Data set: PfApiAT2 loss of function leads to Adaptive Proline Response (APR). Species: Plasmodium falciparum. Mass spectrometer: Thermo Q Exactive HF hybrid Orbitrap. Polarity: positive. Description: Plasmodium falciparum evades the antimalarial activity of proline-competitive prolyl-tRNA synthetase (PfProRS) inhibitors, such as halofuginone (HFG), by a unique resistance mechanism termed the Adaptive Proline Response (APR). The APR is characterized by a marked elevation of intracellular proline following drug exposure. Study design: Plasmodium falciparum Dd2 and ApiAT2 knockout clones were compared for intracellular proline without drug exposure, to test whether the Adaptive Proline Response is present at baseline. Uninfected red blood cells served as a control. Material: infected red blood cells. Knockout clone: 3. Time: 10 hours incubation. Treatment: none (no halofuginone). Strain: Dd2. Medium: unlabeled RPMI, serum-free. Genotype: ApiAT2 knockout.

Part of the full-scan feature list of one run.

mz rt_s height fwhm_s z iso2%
776.557 327 3.0e6 3 1 -
780.588 328 3.5e6 3 1 15
752.556 328 1.3e7 4 1 13
750.541 328 4.7e6 4 1 -
778.572 328 3.1e6 4 1 -
724.526 330 5.6e6 3 1 -
792.552 330 2.6e6 4 - -
152.056 330 2.1e7 6 1 -
137.045 330 1.9e6 1 - -
768.551 331 1.4e7 4 1 -
794.567 331 5.1e6 3 1 25
174.038 332 2.4e6 6 - -
766.536 332 1.0e7 5 1 -
764.520 332 3.6e6 3 1 -
770.563 333 2.2e6 5 1 16
740.521 333 1.1e7 4 1 -
738.506 334 4.6e6 3 1 -
744.552 335 1.1e7 3 1 -
746.568 335 9.1e6 3 1 11
742.536 335 6.9e6 4 1 -
718.536 337 3.3e7 4 1 10
716.521 337 1.5e7 4 1 -
332.330 337 2.2e6 4 1 -
714.505 339 4.6e6 4 1 -
136.062 339 2.1e6 5 - -
690.505 339 3.6e6 3 1 -
304.299 341 2.0e6 4 - -
616.175 342 1.5e7 10 1 8
788.541 343 4.1e6 5 1 -
790.557 343 3.2e6 5 1 -
334.310 345 2.6e8 4 1 3
300.289 345 1.5e7 4 1 2
762.526 345 2.0e6 5 1 11
316.320 347 1.9e6 5 1 -
358.367 347 4.9e6 5 1 -
158.027 348 5.7e6 51 - -
302.305 348 2.9e6 8 1 -
147.076 349 2.3e6 11 - -
284.331 350 6.0e7 7 1 2
242.284 351 2.0e6 5 1 -
288.289 352 9.6e6 6 1 -
202.216 353 8.2e6 8 1 -
147.076 353 2.8e6 11 - -
131.162 355 3.6e6 3 - -
214.253 355 1.8e7 5 1 1
131.162 356 3.5e6 3 - -
230.247 356 3.3e6 6 1 -
186.221 356 3.5e8 8 1 1
407.412 357 6.2e6 3 1 32
316.320 357 1.8e6 5 1 -
258.279 358 4.7e6 12 - -
284.331 359 5.1e7 4 1 2
266.074 359 1.9e6 5 1 -
112.051 360 2.4e6 6 - -
530.287 361 2.5e6 3 1 6
130.159 362 8.3e7 5 1 -
288.289 362 8.1e6 5 1 2
147.076 362 2.2e6 2 - -
228.268 365 2.4e7 5 1 1
147.076 365 2.4e6 5 1 -
258.279 367 4.4e6 4 - -
112.051 368 5.1e6 1 1 -
147.076 368 2.5e6 5 - -
131.162 369 3.9e6 4 - -
144.982 369 1.2e7 6 1 47
74.096 372 2.0e6 6 - -
74.096 373 2.0e6 1 - -
144.982 373 4.8e6 2 - -
74.096 374 2.1e6 2 - -
144.982 376 5.0e6 6 - -
74.096 376 2.3e6 1 - -
147.076 376 2.1e6 5 - -
74.096 378 2.7e6 5 - -
83.060 378 1.9e6 4 1 -
74.096 382 2.2e6 2 - -
158.027 387 5.5e6 12 - -
124.087 391 6.9e6 10 1 -
74.096 392 3.2e6 8 1 -
101.071 392 2.4e6 6 1 -
766.572 395 2.6e6 3 1 -
147.076 395 2.3e6 4 1 -
782.567 398 2.0e7 3 1 -
768.587 398 1.7e6 3 1 -
780.552 399 5.6e6 3 1 -
744.588 399 3.1e6 3 1 -
130.159 399 2.6e6 2 - -
428.373 399 6.1e6 3 1 4
87.623 399 6.7e6 2 - -
87.621 399 2.6e6 2 - -
788.614 400 1.5e8 4 1 13
786.598 400 7.3e7 4 1 -
87.399 400 3.5e6 3 - -
87.734 400 3.2e6 4 - -
784.583 400 2.2e7 4 1 -
87.623 400 5.7e6 2 - -
426.357 401 1.9e6 4 1 -
84.507 401 2.9e6 1 - -
774.598 401 1.1e7 4 1 12
84.507 401 7.4e6 3 - -
772.583 401 2.7e6 3 1 -
760.582 403 2.3e8 4 1 14
84.508 403 1.2e7 3 - -
84.620 403 5.1e6 4 - -
84.618 403 1.7e6 5 - -
184.073 403 2.0e6 9 - -
84.284 403 2.8e6 3 - -
758.567 403 5.6e7 4 1 -
84.508 404 7.9e6 2 - -
746.569 405 1.2e7 3 1 -
756.551 405 8.5e6 5 1 -
81.617 405 2.9e6 1 - -
764.603 405 2.1e6 4 1 -
744.552 405 1.7e6 3 1 -
732.552 405 2.8e7 3 1 -
748.582 405 5.5e6 3 1 13
730.537 406 3.6e6 3 1 -
734.568 406 1.0e8 3 1 11
81.617 406 5.1e6 2 - -
158.027 406 4.3e6 3 - -
81.729 406 2.2e6 2 - -
400.341 406 4.4e6 3 1 4
720.553 407 7.3e6 3 1 11
706.536 408 8.7e6 3 1 11
146.165 408 2.4e6 1 - -
74.096 408 3.9e6 3 - -
147.076 409 6.2e6 4 1 -
260.106 409 2.6e6 5 1 5
74.096 409 5.0e6 1 - -
101.071 409 3.0e6 3 - -
124.087 409 5.7e6 7 - -
74.096 409 5.1e6 1 - -
146.165 410 6.4e6 3 - -
74.096 410 5.3e6 1 - -
158.027 411 4.7e6 13 - -
128.131 412 7.2e6 2 - -
174.136 413 2.7e7 4 1 -
128.131 413 8.8e6 2 1 -
173.130 413 2.7e6 4 - -
127.125 413 1.8e6 4 1 2
74.096 414 6.1e6 5 - -
147.076 414 2.2e6 3 - -
147.076 415 2.6e6 5 - -
138.127 416 1.4e7 6 1 1
186.221 417 5.9e7 32 1 1
146.165 417 1.3e7 6 - -
74.096 417 7.3e6 4 - -
130.159 417 5.7e6 30 - -
101.071 417 3.6e6 8 1 -
284.331 417 2.3e6 32 - -
202.216 417 1.7e6 31 - -
334.310 417 1.0e7 32 1 -
74.096 418 6.7e6 4 1 -
124.087 419 4.4e6 4 1 -
158.027 421 4.5e6 4 - -
146.165 422 9.8e6 3 - -
74.096 422 5.6e6 1 - -
678.469 425 3.2e6 5 - -
74.096 426 5.7e6 1 - -
147.076 426 1.7e6 5 1 -
785.651 426 2.5e6 4 1 -
787.666 426 1.8e6 4 1 13
132.102 427 2.4e6 4 1 -
74.096 427 8.7e6 2 - -
165.113 427 2.7e6 2 - -
158.027 428 4.0e6 6 - -
74.096 428 1.4e7 1 - -
146.165 430 1.1e7 5 - -
165.113 430 4.2e6 2 - -
203.223 430 3.7e6 24 - -
733.620 430 2.4e6 4 1 11
74.096 431 2.6e7 3 1 -
650.438 431 5.0e6 5 1 -
158.027 431 4.0e6 2 - -
74.096 432 2.9e7 2 1 -
146.165 432 1.1e7 4 - -
187.225 432 6.6e6 17 - -
165.113 432 5.3e6 3 - -
74.096 433 2.0e7 2 - -
731.605 434 3.7e6 4 1 -
165.113 435 5.4e6 4 - -
705.585 435 3.2e6 7 1 10
158.027 435 3.9e6 7 - -
90.977 436 2.1e6 1 - -
158.964 436 2.6e6 1 - -
703.573 438 2.7e7 4 1 -
158.964 439 2.0e7 1 - -
725.555 439 1.6e7 4 1 10
793.542 439 4.9e6 4 1 11
74.096 440 2.0e6 2 - -
236.071 442 8.5e6 7 1 5
159.967 442 2.6e6 9 - -
736.856 443 2.8e6 7 - -
703.865 443 1.7e6 7 - -
226.951 443 3.5e8 9 1 1
90.977 443 1.5e8 9 1 -
158.964 443 1.2e8 9 - -
430.913 443 5.2e7 9 1 2
362.925 443 4.8e7 9 1 2
498.901 443 2.6e7 8 1 3
566.888 443 2.0e7 8 1 -
294.938 443 1.5e7 9 - -
634.875 443 1.5e7 8 1 -
702.862 443 1.4e7 7 - -
770.849 443 1.1e7 7 - -
185.115 443 1.6e6 9 1 -
226.947 447 3.8e6 2 - -
74.096 449 1.7e6 2 - -
142.948 449 2.0e6 1 - -
164.930 449 5.3e6 1 - -
74.096 449 2.2e6 1 - -
102.128 450 3.2e7 2 1 -
146.165 450 2.0e6 9 - -
165.113 450 3.1e6 3 - -
102.128 451 3.3e7 3 1 -
322.886 451 2.9e6 3 1 -
254.899 452 3.3e6 4 1 2
232.917 452 5.8e6 4 1 1
300.904 452 2.0e6 4 - -
170.100 452 1.7e6 4 1 22
164.930 452 2.2e7 6 1 1
284.888 453 3.8e6 5 - -
124.938 454 2.2e6 8 - -
158.027 454 5.2e6 8 - -
142.948 454 3.1e7 4 - -
80.131 454 5.8e6 3 1 -
74.096 454 4.7e6 4 1 -
262.906 455 1.0e7 6 - -
126.137 455 1.0e7 4 1 1
382.865 455 4.4e6 6 - -
142.948 456 2.9e7 1 1 -
144.982 456 3.5e6 4 - -
90.977 456 2.3e6 1 - -
74.096 457 5.2e6 2 - -
165.113 457 4.7e6 5 1 -
158.027 457 4.8e6 4 - -
144.982 458 3.4e6 3 1 46
104.071 458 3.7e6 2 - -
118.123 458 2.9e6 3 - -
104.071 459 7.9e6 1 - -
74.096 459 4.6e6 6 - -
86.060 459 4.7e6 1 - -
104.071 461 2.2e7 2 1 -
87.044 461 8.1e6 3 1 1
86.060 461 6.7e6 2 1 -
284.331 461 1.7e6 59 - -
180.904 461 4.9e6 3 - -
158.922 462 4.0e6 4 - -
196.878 463 7.5e6 8 - -
212.852 464 1.3e7 5 - -
174.896 464 8.6e6 6 - -
274.873 464 6.3e6 5 - -
214.850 464 2.9e6 5 - -
190.912 464 2.7e6 6 1 15
223.972 464 2.4e6 3 1 13
130.050 464 2.3e6 3 1 -
122.925 465 3.7e7 5 - -
206.886 465 9.4e6 4 1 22
148.060 465 7.4e6 4 1 -
290.847 465 7.3e6 4 1 28
124.923 465 5.8e6 5 1 4
334.310 467 8.1e6 57 1 -
258.899 467 2.1e6 8 - -
74.096 469 3.4e6 1 - -
144.982 470 1.8e6 9 1 -
74.096 471 3.6e6 2 - -
255.097 472 5.5e6 4 1 -
123.056 472 5.0e6 4 1 -
142.948 472 2.6e6 4 - -
74.096 473 4.2e6 2 - -
142.948 473 3.1e6 2 - -
74.096 475 4.1e6 8 - -
142.948 476 2.8e6 1 - -
348.070 476 5.7e6 7 1 -
130.159 476 5.9e6 16 - -
142.948 477 2.5e6 6 - -
308.090 480 1.3e7 4 1 5
330.072 480 4.2e6 4 1 2
90.091 480 1.8e6 3 1 -
132.065 481 2.8e6 2 1 -
132.065 483 2.9e6 2 - -
277.061 483 7.3e7 6 1 9
283.069 483 7.2e6 6 1 5
299.043 483 3.0e6 8 - -
74.096 483 2.5e6 2 - -
239.106 483 3.9e8 4 1 4
261.087 483 1.1e8 5 1 4
499.186 483 3.3e7 4 1 8
515.160 483 1.1e7 4 1 16
130.159 483 3.5e6 4 - -
521.168 483 3.1e6 5 1 8
759.265 483 2.4e6 4 1 14
477.204 484 2.4e7 3 1 7
737.284 484 7.8e6 3 1 19
240.104 484 2.2e6 4 - -
133.061 485 1.7e6 5 - -
368.184 486 3.1e6 2 1 6
298.154 486 1.6e7 6 1 -
130.086 488 3.5e7 4 1 -
131.089 488 2.3e6 4 1 -
231.097 489 9.7e6 4 1 1
267.095 490 3.1e6 4 1 -
245.113 490 1.9e7 4 1 -
147.076 491 8.4e6 4 - -
130.050 491 6.1e6 4 1 1
130.159 492 5.3e6 10 - -
74.096 492 3.6e6 9 - -
169.058 492 3.3e6 4 - -
185.032 492 2.2e6 5 1 9
116.071 492 6.7e7 2 1 -
70.065 493 7.4e6 1 1 -
158.027 493 6.0e6 49 - -
160.034 493 2.8e6 1 - -
74.096 494 3.3e6 2 - -
116.071 495 3.0e8 4 1 -
70.065 495 2.7e7 2 - -
138.052 495 3.2e6 3 1 -
142.948 495 2.2e6 7 - -
160.034 496 7.6e6 3 1 -
117.074 497 1.2e7 1 - -
70.065 497 2.2e7 2 - -
117.074 498 7.3e6 1 - -
203.139 498 2.1e6 4 1 -
144.982 499 1.9e6 11 - -
247.166 499 2.5e8 8 1 -
124.087 499 5.4e7 9 1 -
130.159 499 4.9e6 2 - -
248.163 499 4.3e6 9 - -
206.140 499 2.2e6 8 - -
187.107 499 2.5e7 4 1 2
74.096 500 5.2e6 6 - -
104.107 500 2.8e7 2 - -
130.159 501 5.0e6 4 - -
125.090 501 3.4e6 9 - -
247.179 501 1.8e6 7 - -
249.173 501 1.6e6 9 - -
104.107 502 1.2e8 1 - -
74.096 503 5.5e6 2 - -
132.077 503 2.2e6 2 - -
190.107 503 2.5e6 4 1 -
104.107 504 3.4e8 2 - -
130.159 505 4.3e6 3 - -
105.104 505 1.6e6 5 - -
104.107 506 4.6e8 3 1 -
218.138 507 1.7e6 5 1 -
132.077 507 3.3e7 4 1 1
104.107 508 3.6e8 2 - -
74.096 509 6.9e6 7 - -
105.110 509 6.8e6 1 - -
74.096 510 7.5e6 5 1 -
160.133 510 1.2e7 4 1 -
191.066 512 2.2e6 5 - -
158.027 514 5.7e6 27 - -
160.097 514 3.2e6 4 1 -
74.096 517 7.2e6 2 - -
74.096 520 7.7e6 7 - -
184.986 520 1.7e6 19 1 -
144.982 521 2.3e6 25 - -
124.087 522 2.8e6 3 - -
74.096 524 7.8e6 1 - -
151.035 526 2.3e7 7 1 14
128.019 526 1.4e7 6 - -
110.009 526 9.6e6 6 1 15
169.046 526 2.4e6 7 1 14
130.017 526 1.9e6 3 1 -
241.999 526 1.9e6 4 - -
129.020 527 1.7e6 5 1 -
204.123 529 5.5e7 4 1 1
144.982 530 2.0e6 5 - -
74.096 530 6.7e6 4 - -
262.164 532 5.2e6 4 1 1
124.087 532 1.7e6 5 - -
118.086 532 2.2e6 2 - -
74.096 534 6.1e6 2 - -
146.117 535 2.7e7 5 1 -
118.086 536 5.0e6 3 - -
167.013 536 4.1e6 2 - -
162.112 536 2.8e6 2 - -
84.960 536 3.0e6 2 1 -
125.986 537 1.0e7 16 - -
84.960 537 3.5e6 1 1 -
143.997 537 2.9e6 4 1 -
167.013 538 5.7e6 9 1 -
74.096 538 4.5e6 5 - -
84.960 539 3.7e6 9 - -
143.997 540 3.0e6 2 - -
188.128 540 3.3e6 5 1 -
162.112 541 3.0e7 5 1 1
146.165 544 1.8e6 15 - -
74.096 544 4.2e6 3 - -
118.086 545 4.2e7 6 - -
131.118 545 5.3e6 2 - -
167.013 546 3.9e6 13 - -
131.118 547 9.0e6 4 1 -
84.960 547 1.9e6 2 - -
74.096 548 4.2e6 7 - -
143.997 548 1.7e6 4 - -
118.086 549 8.9e7 5 1 -
119.090 549 5.0e6 5 1 -
140.068 549 1.8e6 5 - -
84.960 550 1.8e6 1 - -
